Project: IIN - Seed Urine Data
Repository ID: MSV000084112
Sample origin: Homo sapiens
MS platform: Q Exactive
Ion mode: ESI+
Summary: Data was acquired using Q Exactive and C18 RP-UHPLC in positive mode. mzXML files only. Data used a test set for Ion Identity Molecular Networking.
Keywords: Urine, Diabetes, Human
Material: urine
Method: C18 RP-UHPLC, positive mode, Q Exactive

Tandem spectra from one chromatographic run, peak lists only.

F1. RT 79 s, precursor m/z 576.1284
{192.0329, 0.361}|{210.0436, 1.000}|{228.0543, 0.177}|{236.0228, 0.622}|{254.0332, 0.967}|{255.0368, 0.040}|{272.0438, 0.046}|{327.1011, 0.315}|{345.1120, 0.058}|{353.0808, 0.075}|{397.0704, 0.791}|{398.0735, 0.067}|{415.0809, 0.308}

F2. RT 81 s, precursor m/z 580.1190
{134.0967, 0.218}|{196.0254, 0.283}|{197.1285, 0.573}|{210.0444, 0.146}|{214.0367, 0.897}|{232.0473, 0.185}|{240.0155, 0.468}|{254.0334, 0.125}|{258.0260, 1.000}|{331.0934, 0.283}|{383.0815, 0.200}|{400.0754, 0.125}|{401.0636, 0.715}|{419.0758, 0.349}

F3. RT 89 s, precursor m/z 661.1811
{116.0016, 0.052}|{134.0121, 0.063}|{142.0174, 0.060}|{160.0280, 0.112}|{171.0763, 0.072}|{188.0381, 0.053}|{192.0334, 0.073}|{206.0487, 0.145}|{259.0750, 1.000}|{260.0586, 0.093}|{277.0851, 0.765}|{321.0752, 0.108}|{438.1353, 0.091}|{482.1230, 0.351}

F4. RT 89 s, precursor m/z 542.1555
{97.9913, 0.058}|{116.0018, 0.088}|{134.0123, 0.059}|{160.0282, 0.079}|{206.0490, 0.169}|{231.1130, 0.131}|{259.0750, 1.000}|{260.0580, 0.100}|{277.0852, 0.702}|{277.1176, 0.465}|{278.1184, 0.107}|{321.0757, 0.086}|{438.1331, 0.069}|{482.1227, 0.257}

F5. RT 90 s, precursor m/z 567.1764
{116.0019, 0.070}|{134.0125, 0.058}|{142.0176, 0.073}|{160.0281, 0.148}|{192.0331, 0.098}|{206.0490, 0.116}|{259.0750, 1.000}|{260.0552, 0.061}|{260.0795, 0.044}|{277.0854, 0.781}|{303.0688, 0.174}|{344.1278, 0.181}|{479.1961, 0.057}|{567.1777, 0.058}

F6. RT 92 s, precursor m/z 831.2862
{142.0173, 0.056}|{160.0281, 0.092}|{192.0330, 0.071}|{206.0486, 0.099}|{259.0750, 1.000}|{277.0853, 0.800}|{344.1281, 0.176}|{345.1090, 0.041}|{395.1280, 0.041}|{479.1947, 0.056}|{523.1844, 0.052}|{567.1755, 0.215}

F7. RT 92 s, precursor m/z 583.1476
{157.9898, 0.110}|{175.0162, 0.085}|{208.0055, 0.141}|{232.0418, 0.209}|{234.0210, 1.000}|{273.0314, 0.146}|{274.0392, 0.493}|{275.0464, 0.618}|{293.0574, 0.686}|{294.0611, 0.065}|{307.0366, 0.530}|{319.0371, 0.269}|{360.1012, 0.072}|{361.0838, 0.106}

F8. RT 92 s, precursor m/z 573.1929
{173.0297, 0.042}|{265.0925, 0.196}|{307.0867, 0.058}|{309.0813, 1.000}|{309.1358, 0.154}|{310.0841, 0.052}

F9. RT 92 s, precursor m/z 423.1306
{116.0017, 0.076}|{134.0120, 0.053}|{160.0277, 0.071}|{206.0486, 0.104}|{218.0491, 0.043}|{259.0749, 1.000}|{260.0557, 0.075}|{274.0393, 0.213}|{277.0853, 0.791}|{319.1081, 0.050}|{321.0748, 0.180}|{339.0853, 0.073}|{363.0974, 0.098}

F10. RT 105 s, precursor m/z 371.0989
{98.9863, 0.205}|{116.9971, 0.296}|{135.0073, 0.284}|{178.9745, 0.090}|{227.0229, 0.159}|{240.0188, 0.070}|{245.0329, 0.067}|{269.0438, 1.000}|{270.0472, 0.073}|{284.0085, 0.066}|{287.0539, 0.416}|{301.1066, 0.083}|{311.0669, 0.074}|{329.1006, 0.095}

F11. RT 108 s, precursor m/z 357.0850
{114.0661, 1.000}|{115.0695, 0.061}|{147.0443, 0.059}|{165.0546, 0.064}|{181.0494, 0.059}|{212.0367, 0.171}|{253.0635, 0.058}|{271.0740, 0.203}|{285.0524, 0.150}

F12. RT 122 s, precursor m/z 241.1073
{71.0494, 0.417}|{81.0337, 0.492}|{91.0542, 0.708}|{105.0334, 0.419}|{113.0598, 0.449}|{117.0697, 0.319}|{131.0856, 0.374}|{135.0803, 0.473}|{159.0802, 0.605}|{163.0755, 0.646}|{177.0904, 0.629}|{181.0855, 1.000}|{205.0858, 0.305}|{223.0958, 0.502}

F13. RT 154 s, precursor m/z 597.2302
{61.0399, 0.154}|{189.0910, 0.145}|{205.0856, 0.162}|{219.1015, 1.000}|{220.1057, 0.069}

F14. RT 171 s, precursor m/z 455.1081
{116.9971, 0.107}|{135.0073, 0.138}|{144.9808, 0.171}|{159.0077, 0.102}|{162.9909, 0.158}|{187.0026, 0.619}|{195.0075, 0.202}|{205.0132, 1.000}|{213.0179, 0.228}|{214.9978, 0.152}|{233.0081, 0.757}|{275.0166, 0.183}|{279.1557, 0.105}|{280.1900, 0.302}

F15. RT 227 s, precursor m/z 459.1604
{57.0704, 0.042}|{61.0401, 0.040}|{149.0233, 1.000}|{151.0749, 0.040}|{167.0338, 0.073}|{181.0856, 0.045}|{223.0963, 0.178}|{281.1718, 0.093}|{282.1751, 0.160}

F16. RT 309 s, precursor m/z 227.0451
{84.9597, 0.409}|{98.9864, 0.097}|{101.9862, 0.067}|{102.9701, 0.099}|{114.0661, 0.110}|{116.9971, 0.131}|{119.9967, 0.057}|{120.9807, 0.045}|{135.0077, 0.154}|{144.9921, 0.261}|{163.0025, 1.000}|{181.0131, 0.135}

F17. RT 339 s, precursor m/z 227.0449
{84.9597, 0.394}|{98.9865, 0.106}|{101.9862, 0.063}|{102.9701, 0.090}|{114.0661, 0.040}|{116.9971, 0.136}|{119.9967, 0.057}|{120.9809, 0.047}|{135.0076, 0.148}|{144.9919, 0.266}|{161.9696, 0.045}|{163.0025, 1.000}|{181.0130, 0.142}|{186.0184, 0.048}

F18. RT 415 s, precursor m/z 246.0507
{84.9597, 0.218}|{98.9866, 0.082}|{101.9862, 0.058}|{102.9703, 0.046}|{116.9970, 0.097}|{135.0076, 0.086}|{136.9854, 0.076}|{144.9919, 0.307}|{163.0026, 1.000}|{180.9756, 0.110}|{181.0131, 0.102}|{182.9706, 0.044}|{186.0184, 0.061}|{205.0247, 0.062}

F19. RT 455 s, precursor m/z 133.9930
{79.0094, 0.095}|{89.0020, 0.390}|{90.0007, 1.000}|{91.0005, 0.310}|{98.0072, 0.271}|{99.0059, 0.775}|{100.0058, 0.251}|{101.0110, 0.199}|{108.0111, 0.051}|{117.9594, 0.137}|{118.9595, 0.056}|{119.9572, 0.288}|{120.9651, 0.058}|{121.9568, 0.067}

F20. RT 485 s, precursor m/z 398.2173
{57.0703, 0.059}|{115.9640, 1.000}|{133.9744, 0.381}|{176.9845, 0.077}|{179.0010, 0.091}|{191.0005, 0.093}|{333.1724, 0.096}|{333.8234, 0.304}|{379.1389, 0.069}

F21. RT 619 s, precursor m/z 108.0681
{66.0343, 0.333}|{67.0296, 0.066}|{67.0421, 0.104}|{84.9210, 0.068}|{108.0683, 1.000}

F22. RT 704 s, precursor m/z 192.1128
{109.0761, 0.180}|{123.0917, 0.131}|{124.0870, 0.152}|{133.0761, 0.188}|{134.0708, 0.149}|{146.0963, 0.280}|{148.0869, 0.134}|{149.0818, 0.143}|{150.1024, 0.529}|{151.0866, 0.257}|{151.0979, 0.179}|{151.1227, 0.127}|{175.0865, 0.186}|{192.1109, 1.000}

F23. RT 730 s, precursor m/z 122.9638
{56.9652, 0.318}|{61.0400, 0.070}|{70.0128, 0.133}|{79.0180, 1.000}|{88.0231, 0.617}

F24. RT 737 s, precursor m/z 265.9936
{84.9597, 0.092}|{90.9475, 0.179}|{134.9610, 0.145}|{144.9918, 0.134}|{148.9882, 0.125}|{149.9722, 0.140}|{163.0025, 0.403}|{166.9987, 0.078}|{177.9670, 1.000}|{191.9936, 0.142}|{194.9939, 0.173}|{195.9773, 0.326}|{210.0045, 0.478}|{238.0001, 0.081}

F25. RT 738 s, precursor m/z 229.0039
{119.9746, 0.102}|{128.9506, 0.120}|{141.9588, 0.098}|{146.9612, 0.096}|{158.9879, 1.000}|{163.9403, 0.272}|{163.9646, 0.106}|{181.9505, 0.174}|{184.9647, 0.100}|{186.9565, 0.087}|{186.9824, 0.199}|{187.9994, 0.119}|{201.0097, 0.469}|{206.0098, 0.146}

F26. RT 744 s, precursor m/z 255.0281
{98.9866, 0.199}|{116.9969, 0.213}|{134.9630, 0.103}|{135.0077, 0.202}|{152.9331, 0.090}|{152.9737, 0.522}|{159.0190, 0.429}|{170.9434, 0.226}|{170.9843, 0.370}|{177.0294, 1.000}|{184.9655, 0.126}|{194.9954, 0.515}|{213.0063, 0.210}|{213.9228, 0.087}

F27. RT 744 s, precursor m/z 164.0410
{61.0400, 0.096}|{84.9597, 0.688}|{98.9864, 0.107}|{102.9702, 0.196}|{116.9660, 0.071}|{116.9969, 0.195}|{118.9674, 0.074}|{119.9754, 0.073}|{120.9807, 0.096}|{135.0075, 0.351}|{139.0293, 0.072}|{139.9822, 0.114}|{141.0249, 1.000}|{164.0410, 0.347}

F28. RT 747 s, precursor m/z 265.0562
{84.9597, 0.185}|{90.9476, 0.065}|{98.9863, 0.072}|{116.9971, 0.058}|{134.9612, 0.063}|{135.0076, 0.070}|{144.9919, 0.340}|{163.0025, 1.000}|{177.9670, 0.326}|{181.0129, 0.135}|{194.9941, 0.058}|{195.9774, 0.112}|{205.0242, 0.161}|{210.0042, 0.164}
